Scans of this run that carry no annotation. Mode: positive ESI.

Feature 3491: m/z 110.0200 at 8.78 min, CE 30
mz	relative abundance
69.1140	1000
97.4250	831
69.1172	507
74.3781	445
83.6376	429

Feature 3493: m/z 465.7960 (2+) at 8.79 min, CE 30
mz	relative abundance
89.0598	1000
133.0858	668
177.1119	344
87.0442	264
221.1385	253
73.0289	237
199.1249	201
80.0546	158
102.0676	137
67.9798	120
124.0806	95
243.1516	94
110.0713	78
73.0653	63

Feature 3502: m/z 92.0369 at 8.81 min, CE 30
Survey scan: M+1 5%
mz	relative abundance
67.8929	1000
52.0188	327
89.0022	272
58.0571	118
72.9975	101

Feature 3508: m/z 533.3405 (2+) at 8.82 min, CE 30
mz	relative abundance
89.0598	1000
133.0860	650
177.1122	231
524.8274	197
87.0442	168
221.1388	133
516.3145	132
525.3295	119
102.0676	88
80.0547	82
229.6521	76
199.1255	73
516.8157	65
243.1518	59

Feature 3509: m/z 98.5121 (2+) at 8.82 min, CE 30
mz	relative abundance
81.0702	1000
87.0040	365
79.0546	254
113.9640	241
57.9355	167
131.9741	154
72.9376	145
70.0657	133
96.0094	131
55.0550	120
57.0343	91
98.5120	89
53.0393	76
116.9941	76

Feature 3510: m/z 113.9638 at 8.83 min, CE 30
mz	relative abundance
97.4276	1000
97.4208	459
87.4813	275
68.3356	273
59.7371	249
52.1246	233
75.6065	222
81.9524	218

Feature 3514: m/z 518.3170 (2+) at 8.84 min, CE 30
mz	relative abundance
89.0598	1000
103.0390	754
133.0859	647
87.0443	390
177.1119	224
509.8057	205
73.0289	121
131.0702	109
510.3046	107
102.0678	100
80.0549	89
501.2909	86
90.0634	82
124.0808	78

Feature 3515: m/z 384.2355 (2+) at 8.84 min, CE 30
mz	relative abundance
89.0599	1000
133.0860	562
177.1122	299
73.0290	209
80.0549	160
87.0442	139
102.0677	131
68.1594	123
221.1383	121
199.1255	80
155.0993	77
124.0807	69
59.0498	66
117.0546	56

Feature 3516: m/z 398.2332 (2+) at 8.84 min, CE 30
mz	relative abundance
89.0599	1000
133.0860	606
73.0289	561
177.1124	227
117.0547	177
67.8265	173
80.0549	164
87.0444	142
59.0498	130
102.0676	109
221.1389	97
199.1254	94
155.0991	89
97.4277	83

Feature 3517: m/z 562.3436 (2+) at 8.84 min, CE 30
mz	relative abundance
89.0598	1000
133.0860	652
103.0391	646
87.0442	441
177.1125	243
544.8243	173
147.0652	146
562.3447	135
221.1387	124
131.0702	107
545.3240	105
251.6646	90
229.6517	88
102.0676	81

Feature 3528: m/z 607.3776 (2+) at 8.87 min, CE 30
mz	relative abundance
87.0442	1000
89.0599	751
133.0860	490
177.1123	211
580.8515	120
131.0702	104
589.8586	83
228.6437	81
221.1378	80
250.6564	75
113.0595	63
175.0969	55
273.6776	52
229.6521	51

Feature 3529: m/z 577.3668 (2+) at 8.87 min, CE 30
mz	relative abundance
89.0598	1000
133.0860	713
177.1123	240
87.0442	226
221.1387	132
546.8411	131
568.8546	112
80.0547	94
251.6650	88
229.6523	73
577.3679	61
199.1254	58
102.0677	57
538.3279	57

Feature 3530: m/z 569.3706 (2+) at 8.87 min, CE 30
mz	relative abundance
89.0598	1000
133.0859	628
87.0442	255
177.1123	217
569.3701	154
560.8556	153
1092.6755	139
221.1388	94
561.3561	64
103.0390	62
1093.6786	55
131.0703	51
102.0677	42

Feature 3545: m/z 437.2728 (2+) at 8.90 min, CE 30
mz	relative abundance
73.0289	1000
89.0598	910
133.0860	510
406.2487	242
177.1122	205
87.0443	149
221.1388	143
102.0675	118
414.7617	110
80.0547	107
406.7505	88
124.0807	79
199.1256	76
243.1524	66

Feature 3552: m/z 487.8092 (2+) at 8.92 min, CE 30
mz	relative abundance
89.0599	1000
133.0860	727
117.0911	513
471.3180	433
177.1120	216
73.0289	197
87.0443	192
221.1387	177
297.1908	161
239.1491	159
175.1326	157
80.0548	132
140.0706	110
68.0758	102

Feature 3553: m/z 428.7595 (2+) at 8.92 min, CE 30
mz	relative abundance
73.0290	1000
89.0599	971
133.0860	542
177.1124	221
87.0442	146
102.0676	144
221.1383	141
67.8448	132
80.0548	129
406.2498	82
117.0549	77
124.0808	74
101.0600	63
243.1521	63

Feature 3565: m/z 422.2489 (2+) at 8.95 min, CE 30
mz	relative abundance
73.0289	1000
89.0597	756
87.0441	385
133.0859	379
103.0390	365
117.0546	306
59.0497	174
391.2256	143
177.1121	110
68.0532	97
131.0705	59
404.7311	57
103.0755	56
221.1377	53

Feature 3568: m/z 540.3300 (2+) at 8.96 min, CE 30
mz	relative abundance
89.0598	1000
103.0389	655
133.0858	591
87.0442	397
177.1120	218
531.8167	123
221.1392	116
540.3295	101
147.0654	96
532.3164	92
80.0549	83
131.0703	78
102.0676	72
523.3065	66

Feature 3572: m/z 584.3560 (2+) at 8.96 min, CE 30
mz	relative abundance
89.0598	1000
103.0389	671
133.0859	631
87.0442	530
177.1121	241
584.3569	219
566.8387	218
575.8435	134
147.0651	127
221.1382	111
567.3391	106
131.0701	101
251.6650	88
102.0676	84

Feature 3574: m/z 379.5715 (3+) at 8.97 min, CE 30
mz	relative abundance
89.0598	1000
133.0859	720
177.1122	382
102.0676	253
80.0548	193
221.1385	162
87.0442	150
199.1255	133
124.0807	106
155.0991	105
357.0634	64
146.0938	54
164.1042	48
97.4258	43

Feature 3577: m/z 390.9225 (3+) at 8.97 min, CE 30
mz	relative abundance
149.0235	1000
89.0598	358
133.0860	316
167.0341	192
177.1122	149
87.0442	99
221.1385	93
199.1255	86
102.0676	74
243.1520	45
155.0996	43
124.0804	41

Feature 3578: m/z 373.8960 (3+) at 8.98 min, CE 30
mz	relative abundance
89.0599	1000
133.0860	653
177.1124	269
80.0548	267
102.0676	222
124.0807	164
87.0442	134
155.0991	88
221.1391	74
199.1259	67
146.0938	60
164.1046	54
283.1752	50

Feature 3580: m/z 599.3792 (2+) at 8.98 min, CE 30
mz	relative abundance
89.0598	1000
133.0860	749
177.1123	274
87.0443	224
590.8672	206
221.1387	144
599.3848	106
102.0676	104
591.3702	98
568.8542	98
229.6525	91
251.6645	81
582.3541	79
243.1512	70

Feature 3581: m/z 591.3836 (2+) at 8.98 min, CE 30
mz	relative abundance
89.0599	1000
133.0860	678
177.1123	258
87.0442	247
591.3872	127
221.1388	122
582.8705	109
1136.7064	86
102.0678	54
199.1255	53
103.0391	53
131.0706	48
90.0632	46
583.3685	45

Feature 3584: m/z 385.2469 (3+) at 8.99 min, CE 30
mz	relative abundance
89.0599	1000
133.0860	804
177.1121	438
102.0676	266
221.1392	227
87.0442	222
80.0547	185
199.1258	171
124.0809	139
243.1517	110
155.0992	110
340.1741	100
146.0945	75
547.3339	73

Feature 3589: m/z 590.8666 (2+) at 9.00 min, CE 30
mz	relative abundance
89.0599	1000
133.0860	684
177.1123	273
87.0442	228
221.1387	168
243.1517	78
199.1253	78
102.0677	76
229.6521	65
103.0391	62
124.0807	46
155.0992	41
251.6644	41

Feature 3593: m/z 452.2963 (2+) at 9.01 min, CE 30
mz	relative abundance
89.0599	1000
103.0755	773
133.0859	615
147.1023	216
73.0288	214
443.7794	214
87.0441	199
328.1547	193
177.1122	191
444.2846	145
80.0548	111
221.1387	105
309.1166	102
236.6591	100

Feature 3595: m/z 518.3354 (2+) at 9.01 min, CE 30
mz	relative abundance
237.0760	1000
89.0598	995
193.0496	784
133.0859	645
177.1122	257
87.0443	214
221.1388	178
73.0289	175
102.0677	139
80.0547	137
149.0234	124
229.6518	91
243.1518	88
509.8220	86

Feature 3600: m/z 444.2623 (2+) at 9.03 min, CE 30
mz	relative abundance
73.0289	1000
89.0599	771
87.0442	464
103.0390	457
133.0860	452
426.7440	226
117.0546	144
103.0754	138
177.1120	126
68.1397	114
404.2346	82
97.4267	80
413.2434	80
131.0704	78

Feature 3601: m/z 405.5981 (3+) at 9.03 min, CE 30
mz	relative abundance
89.0599	1000
133.0860	903
177.1123	432
221.1387	292
102.0676	215
87.0442	209
199.1255	197
243.1518	120
155.0993	91
124.0809	81
394.2476	81
146.0939	75
117.0546	69
265.1647	68

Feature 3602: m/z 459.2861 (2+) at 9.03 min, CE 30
mz	relative abundance
89.0598	1000
73.0289	981
133.0859	569
428.2615	209
177.1125	195
436.7753	174
87.0443	149
80.0548	127
221.1385	118
428.7620	110
102.0676	103
437.2771	78
117.0546	75
199.1252	69

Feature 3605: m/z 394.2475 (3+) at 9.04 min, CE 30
mz	relative abundance
89.0598	1000
133.0860	756
177.1123	392
102.0676	186
221.1389	176
199.1254	148
87.0442	140
155.0989	125
124.0806	100
146.0938	69
97.4239	53
164.1051	47
283.1751	47

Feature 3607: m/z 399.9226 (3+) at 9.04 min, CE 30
mz	relative abundance
89.0598	1000
133.0860	804
177.1122	402
221.1386	248
199.1254	176
87.0443	170
102.0677	167
124.0807	121
155.0991	121
243.1513	84
146.0940	64
283.1749	61
134.0891	55
265.1651	51

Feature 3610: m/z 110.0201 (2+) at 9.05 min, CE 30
mz	relative abundance
68.1921	1000
97.4277	266
97.4216	233
124.3673	171
114.7908	167
76.2904	155
51.4022	153
177.1044	152
65.6598	150
65.8842	147
95.6556	141
56.0050	139
66.0640	135

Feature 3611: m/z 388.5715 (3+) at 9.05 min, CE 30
mz	relative abundance
89.0598	1000
133.0859	743
177.1122	331
102.0676	242
87.0442	145
124.0807	141
155.0991	135
146.0938	101
199.1256	98
221.1386	76
283.1753	61
164.1048	55
111.0728	51
131.0702	41

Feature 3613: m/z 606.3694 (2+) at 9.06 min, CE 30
mz	relative abundance
89.0598	1000
103.0390	700
133.0860	630
87.0442	520
606.3707	266
177.1122	255
588.8506	209
147.0653	123
131.0703	113
597.8566	113
589.3536	108
221.1391	100
229.6523	92
251.6645	87

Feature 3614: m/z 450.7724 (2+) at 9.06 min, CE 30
mz	relative abundance
73.0288	1000
89.0597	890
133.0858	526
177.1119	266
87.0442	174
102.0676	169
80.0548	158
221.1389	143
117.0544	102
308.1135	87
199.1259	85
243.1513	76
428.2606	70
124.0809	68

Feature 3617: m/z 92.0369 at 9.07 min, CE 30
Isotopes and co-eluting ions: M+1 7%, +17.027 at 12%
mz	relative abundance
67.9221	1000
67.9180	870
89.0022	709
52.0189	650

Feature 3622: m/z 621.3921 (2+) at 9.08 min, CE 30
mz	relative abundance
89.0598	1000
133.0859	747
177.1123	270
87.0442	233
612.8808	214
621.4011	165
221.1385	141
590.8680	98
613.3802	96
251.6653	94
102.0675	91
229.6519	83
97.4232	77
243.1512	65

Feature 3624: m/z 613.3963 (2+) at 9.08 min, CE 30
mz	relative abundance
89.0598	1000
133.0859	698
177.1121	265
87.0442	256
613.3994	195
604.8841	136
221.1387	112
1180.7183	87
103.0390	74
199.1248	66
131.0701	58
243.1512	57
229.6522	56
86.0603	53

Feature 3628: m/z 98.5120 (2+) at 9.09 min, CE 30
mz	relative abundance
81.0702	1000
79.0546	337
87.0042	287
113.9640	271
55.0549	203
72.9378	186
57.9354	186
131.9745	169
90.9481	149
96.0091	103
88.0040	88
70.0657	87
61.6063	82
91.3389	78

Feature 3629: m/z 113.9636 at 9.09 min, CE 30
mz	relative abundance
68.0964	1000
97.4264	743
68.1005	712
97.4209	279
88.5099	268
58.6096	234

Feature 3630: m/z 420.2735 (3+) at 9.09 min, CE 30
mz	relative abundance
89.0598	1000
133.0860	807
177.1122	365
221.1385	270
199.1254	214
102.0675	197
87.0442	191
124.0807	147
155.0990	115
408.9206	105
243.1517	104
265.1653	65
229.6526	64
547.3318	60

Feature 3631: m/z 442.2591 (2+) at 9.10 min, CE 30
mz	relative abundance
89.0598	1000
73.0289	759
133.0859	614
177.1122	323
80.0547	185
87.0443	167
199.1256	141
102.0676	137
155.0992	117
221.1388	110
67.7866	102
124.0806	97
117.0546	89
97.4269	53

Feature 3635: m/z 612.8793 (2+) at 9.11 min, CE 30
mz	relative abundance
89.0598	1000
133.0859	711
177.1121	294
87.0442	224
221.1386	153
229.6520	81
199.1256	77
102.0676	70
243.1517	62
131.0704	57
103.0390	54
207.6387	51
117.0910	46
265.1649	46

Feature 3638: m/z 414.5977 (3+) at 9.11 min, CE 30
mz	relative abundance
89.0598	1000
133.0859	763
177.1121	397
221.1386	220
87.0442	209
199.1253	161
102.0675	159
155.0992	125
124.0804	81
146.0942	80
243.1515	77
164.1044	59
547.3339	58
221.6404	52

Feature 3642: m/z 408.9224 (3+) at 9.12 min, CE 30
mz	relative abundance
89.0598	1000
133.0860	750
177.1122	377
221.1386	218
87.0442	175
102.0675	170
199.1252	145
155.0992	123
124.0809	119
243.1519	94
352.2241	78
146.0938	73
283.1760	65
164.1050	44

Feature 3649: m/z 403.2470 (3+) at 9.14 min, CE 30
mz	relative abundance
89.0597	1000
133.0859	818
177.1121	375
102.0675	265
124.0805	176
87.0441	159
199.1253	125
155.0991	113
221.1387	96
146.0936	70
164.1043	68
131.0702	53
283.1741	46
90.0632	44

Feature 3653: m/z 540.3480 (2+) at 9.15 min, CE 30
mz	relative abundance
89.0598	1000
133.0859	715
177.1119	275
87.0440	243
97.4265	169
80.0548	167
221.1387	157
102.0676	142
531.8337	130
199.1249	124
243.1517	116
124.0806	99
117.0906	87
251.6645	87

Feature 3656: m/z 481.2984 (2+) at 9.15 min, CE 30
mz	relative abundance
73.0289	1000
89.0598	924
133.0859	605
177.1122	210
87.0442	203
458.7882	160
80.0547	146
102.0676	138
221.1384	123
450.2754	118
124.0808	116
472.7861	90
450.7762	89
117.0545	76

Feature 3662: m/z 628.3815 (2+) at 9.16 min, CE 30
mz	relative abundance
89.0597	1000
103.0389	743
133.0858	712
87.0441	515
628.3865	388
177.1121	279
610.8640	228
619.8723	150
147.0651	137
221.1385	127
611.3633	123
131.0702	116
503.2579	103
378.1741	101

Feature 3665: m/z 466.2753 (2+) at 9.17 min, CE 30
mz	relative abundance
73.0289	1000
89.0598	707
103.0390	435
133.0859	391
87.0442	343
117.0545	207
110.0715	189
177.1124	141
448.7574	131
420.2854	130
103.0753	103
435.2518	98
68.3593	97
80.0549	95

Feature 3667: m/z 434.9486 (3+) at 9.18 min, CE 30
mz	relative abundance
133.0860	1000
177.1123	458
221.1385	279
199.1254	215
102.0676	201
243.1517	167
155.0993	108
124.0807	105
221.6410	95
423.9330	94
146.0937	84
117.0549	81
423.5973	72
97.4235	72

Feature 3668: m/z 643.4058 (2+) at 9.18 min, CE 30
mz	relative abundance
89.0598	1000
133.0860	847
177.1123	325
643.4089	249
634.8930	219
221.1389	143
635.3938	128
612.8819	115
229.6520	104
102.0677	100
251.6647	98
273.6781	81
243.1515	78
199.1250	71

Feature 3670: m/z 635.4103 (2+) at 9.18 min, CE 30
mz	relative abundance
89.0598	1000
133.0859	779
177.1123	266
635.4080	172
221.1387	154
626.8907	76
199.1257	74
229.6517	68
103.0390	67
243.1513	66
131.0704	61
117.0911	58
102.0677	46
175.0965	44

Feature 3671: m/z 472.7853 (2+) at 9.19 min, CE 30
mz	relative abundance
73.0289	1000
89.0597	931
133.0859	548
177.1121	290
87.0442	213
221.1392	129
80.0546	128
102.0676	121
117.0546	85
199.1256	84
124.0809	79
67.9563	66
146.0937	61
243.1523	61

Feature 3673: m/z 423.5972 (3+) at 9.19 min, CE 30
mz	relative abundance
89.0597	1000
133.0858	833
177.1122	451
102.0675	215
221.1383	194
199.1249	158
155.0991	146
124.0805	126
97.4253	73
283.1759	54
164.1047	53
134.0896	52
131.0703	50
265.1650	48

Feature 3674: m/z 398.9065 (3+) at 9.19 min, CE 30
mz	relative abundance
89.0598	1000
133.0858	809
103.0389	476
177.1123	444
87.0441	384
102.0677	232
221.1392	181
199.1246	169
147.0656	113
101.0599	111
129.0548	107
255.1951	106
124.0808	90
131.0699	83

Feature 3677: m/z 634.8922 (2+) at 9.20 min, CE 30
mz	relative abundance
89.0598	1000
133.0860	754
177.1123	307
221.1387	134
199.1256	82
131.0703	70
102.0676	68
251.6643	66
103.0390	63
243.1522	63
117.0911	61
207.6387	60
229.6520	52
124.0805	43

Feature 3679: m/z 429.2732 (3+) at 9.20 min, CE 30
mz	relative abundance
89.0598	1000
133.0859	877
177.1122	504
221.1384	277
199.1253	201
102.0676	169
155.0989	145
124.0807	121
243.1513	107
146.0937	69
164.1046	67
283.1764	57
265.1646	55
131.0696	51

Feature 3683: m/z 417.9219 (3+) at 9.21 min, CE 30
mz	relative abundance
89.0598	1000
133.0859	870
177.1121	409
102.0675	295
87.0442	193
124.0807	168
155.0989	145
221.1384	126
294.1357	126
199.1253	99
146.0937	89
283.1755	58
164.1048	49
97.4259	45

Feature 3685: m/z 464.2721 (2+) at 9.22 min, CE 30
mz	relative abundance
89.0598	1000
73.0288	822
133.0858	652
177.1121	346
87.0442	251
80.0547	193
221.1383	153
199.1250	147
102.0675	123
155.0990	102
117.0546	84
124.0805	80
164.1048	61
73.0652	52

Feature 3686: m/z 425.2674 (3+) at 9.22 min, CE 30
mz	relative abundance
89.0598	1000
133.0859	715
103.0389	459
177.1119	329
102.0675	174
221.1384	163
407.5795	159
131.0701	127
199.1254	125
129.0546	122
175.0965	120
147.0655	109
109.0573	105
243.1512	91

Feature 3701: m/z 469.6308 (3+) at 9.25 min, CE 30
mz	relative abundance
133.0859	1000
177.1124	457
345.1443	406
102.0675	290
199.1254	241
221.1385	229
156.0774	185
131.0708	170
457.9518	157
451.2823	138
228.6447	127
110.0714	125
124.0806	114
97.4255	111

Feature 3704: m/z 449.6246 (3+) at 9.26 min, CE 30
mz	relative abundance
133.0859	1000
177.1122	518
221.1385	301
102.0676	252
199.1253	215
124.0808	161
431.3359	135
325.1552	131
155.0991	130
243.1516	117
438.2730	103
265.1651	91
146.0935	89
131.0703	86

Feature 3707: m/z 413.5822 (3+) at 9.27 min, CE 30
mz	relative abundance
89.0599	1000
133.0860	778
103.0390	418
87.0442	404
177.1121	378
221.1387	222
102.0676	206
397.2807	202
199.1253	174
117.0910	159
131.0705	155
124.0809	83
155.0990	72
243.1515	70

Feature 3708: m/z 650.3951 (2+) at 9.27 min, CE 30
mz	relative abundance
133.0860	1000
103.0390	876
650.3966	715
177.1124	351
632.8773	297
147.0655	179
633.3770	179
641.8850	175
131.0701	164
221.1389	158
251.6646	127
229.6513	118
191.0917	108
642.3859	104

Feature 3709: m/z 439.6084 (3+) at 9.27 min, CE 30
mz	relative abundance
133.0860	1000
103.0390	584
177.1122	463
221.1389	265
422.2559	217
131.0704	191
102.0676	178
422.5896	160
199.1257	136
175.0972	135
147.0655	121
155.0992	112
243.1512	101
191.0912	101

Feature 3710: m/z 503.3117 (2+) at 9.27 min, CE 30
mz	relative abundance
89.0599	1000
73.0289	796
133.0860	582
177.1125	241
87.0443	175
80.0548	135
480.8008	130
86.0603	117
102.0676	116
221.1390	113
475.2916	99
494.8033	84
124.0808	83
503.3093	80

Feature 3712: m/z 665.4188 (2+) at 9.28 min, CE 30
mz	relative abundance
133.0860	1000
656.9069	442
665.4204	433
177.1122	420
657.4078	209
221.1385	180
251.6650	133
102.0676	128
229.6523	119
273.6785	101
131.0702	80
199.1253	75
117.0911	73
648.3934	64

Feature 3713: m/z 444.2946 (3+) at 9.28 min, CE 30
mz	relative abundance
133.0860	1000
177.1122	538
221.1387	264
102.0676	234
199.1253	202
124.0809	134
243.1518	122
155.0991	103
229.6518	77
146.0935	65
221.6409	64
131.0704	62
251.6648	57
164.1045	56

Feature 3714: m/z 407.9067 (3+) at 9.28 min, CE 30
mz	relative abundance
89.0598	1000
133.0860	806
87.0443	415
103.0390	410
177.1122	372
102.0675	273
352.2247	162
124.0811	151
221.1393	133
146.0942	124
131.0706	118
155.0992	90
199.1250	86
97.4236	80

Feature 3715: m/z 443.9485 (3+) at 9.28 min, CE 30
mz	relative abundance
133.0860	1000
177.1123	491
221.1388	265
102.0676	224
199.1253	213
155.0993	137
243.1516	129
124.0808	112
265.1645	75
164.1045	70
131.0702	62
221.6409	60
229.6521	57
134.0895	55

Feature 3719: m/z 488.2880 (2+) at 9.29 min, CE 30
mz	relative abundance
73.0289	1000
89.0598	914
87.0442	563
133.0858	466
103.0389	446
345.1438	260
488.2941	165
117.0545	161
177.1124	127
196.1085	87
131.0702	87
80.0548	85
103.0757	81
457.2661	79

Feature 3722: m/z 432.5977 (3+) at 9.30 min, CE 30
mz	relative abundance
133.0859	1000
177.1121	552
102.0675	338
124.0807	211
155.0991	183
199.1254	177
221.1389	175
146.0937	113
164.1043	91
131.0700	81
283.1765	57
168.1070	54
134.0890	53
243.1515	52

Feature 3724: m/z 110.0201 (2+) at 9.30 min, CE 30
mz	relative abundance
68.0994	1000
97.4222	314

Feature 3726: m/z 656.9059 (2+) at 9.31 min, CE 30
mz	relative abundance
133.0859	1000
177.1121	395
221.1386	219
102.0675	126
243.1517	119
199.1252	110
229.6522	102
207.6388	87
251.6646	86
131.0703	76
117.0911	67
103.0390	61
175.0965	58
265.1648	55

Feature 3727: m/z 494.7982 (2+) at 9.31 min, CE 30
mz	relative abundance
73.0288	1000
89.0597	845
133.0859	539
177.1121	221
87.0441	173
221.1386	148
80.0547	104
102.0674	96
117.0547	95
199.1252	87
205.1074	80
243.1513	74
124.0805	53
73.0652	49

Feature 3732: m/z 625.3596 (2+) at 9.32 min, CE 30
mz	relative abundance
593.3335	1000
468.2495	866
344.1734	688
625.3604	573
301.1550	246
343.1656	237
237.0759	181
594.3374	155
469.2539	150
238.0793	127
193.0497	81
89.0598	76
329.1498	75
133.0859	65

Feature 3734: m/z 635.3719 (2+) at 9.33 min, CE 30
mz	relative abundance
89.0598	1000
133.0859	839
103.0390	822
635.3758	384
177.1121	307
147.0652	160
221.1386	152
617.8542	146
131.0702	129
618.3531	101
626.8564	101
191.0909	93
102.0676	74
229.6522	72

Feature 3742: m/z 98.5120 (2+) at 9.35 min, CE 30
mz	relative abundance
81.0703	1000
67.9475	356
87.0043	260
79.0548	241
113.9637	214
57.9355	198
72.9377	190
70.0658	144
55.0549	142
67.9436	104
131.9746	102
96.0094	92
71.0498	84
90.9479	73

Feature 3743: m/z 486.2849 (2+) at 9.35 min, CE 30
mz	relative abundance
89.0598	1000
73.0289	834
133.0859	729
177.1122	319
87.0442	278
80.0547	185
221.1387	166
102.0676	163
199.1255	128
67.7659	119
117.0544	117
124.0807	88
73.0655	58
155.0994	48

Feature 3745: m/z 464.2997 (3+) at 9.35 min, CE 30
mz	relative abundance
133.0859	1000
177.1122	492
221.1387	320
102.0675	205
199.1253	166
243.1521	139
124.0808	133
155.0991	132
452.9478	100
453.2827	88
229.6522	77
283.1750	72
265.1646	72
438.2746	65

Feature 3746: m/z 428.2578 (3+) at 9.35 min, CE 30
mz	relative abundance
89.0598	1000
133.0859	919
103.0390	428
177.1122	412
221.1386	234
102.0675	215
199.1251	138
131.0702	136
124.0807	94
155.0991	93
109.0572	79
175.0963	76
243.1513	75
265.1650	63

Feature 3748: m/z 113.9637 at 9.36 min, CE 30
mz	relative abundance
68.1810	1000
68.1849	605
97.4217	560
97.4278	531
54.7272	276
84.9925	248
89.3513	244
59.4520	240
52.0597	236

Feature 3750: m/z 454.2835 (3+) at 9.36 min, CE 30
mz	relative abundance
133.0859	1000
103.0389	543
177.1122	406
221.1386	245
131.0703	182
436.9309	173
102.0675	172
175.0967	142
199.1250	140
147.0651	126
437.2562	102
134.0892	95
109.0571	89
229.6518	89

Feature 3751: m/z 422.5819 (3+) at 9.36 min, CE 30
mz	relative abundance
89.0598	1000
133.0859	820
177.1122	433
103.0390	430
102.0676	282
124.0807	194
199.1253	130
221.1389	118
297.1509	109
155.0993	106
146.0941	96
131.0702	88
296.1469	88
134.0893	62

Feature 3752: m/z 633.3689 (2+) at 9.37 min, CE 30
mz	relative abundance
89.0598	1000
133.0859	757
103.0389	726
177.1121	391
221.1385	205
199.1255	173
102.0675	145
131.0703	114
124.0807	101
155.0993	85
175.0972	83
243.1512	79
147.0649	70
103.0756	58

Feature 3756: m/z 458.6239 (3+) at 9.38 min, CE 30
mz	relative abundance
133.0858	1000
177.1121	485
221.1386	326
199.1253	205
102.0675	177
124.0806	137
243.1514	108
155.0990	101
265.1647	81
131.0703	70
146.0935	62
229.6517	60
251.6654	57
117.0910	54

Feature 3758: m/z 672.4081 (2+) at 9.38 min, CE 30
mz	relative abundance
133.0859	1000
103.0389	910
672.4094	859
654.8904	420
177.1121	328
147.0653	200
663.8965	198
655.3910	183
131.0703	168
229.6517	149
221.1387	145
251.6645	139
191.0910	113
117.0910	97

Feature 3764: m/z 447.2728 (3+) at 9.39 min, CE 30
mz	relative abundance
133.0859	1000
177.1122	502
102.0675	339
155.0991	189
124.0807	189
221.1385	177
199.1253	176
146.0938	108
164.1047	73
283.1753	70
131.0703	65
239.1488	48
243.1518	48
111.0729	46

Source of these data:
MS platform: Thermo Scientific Q Exactive Plus
Accession: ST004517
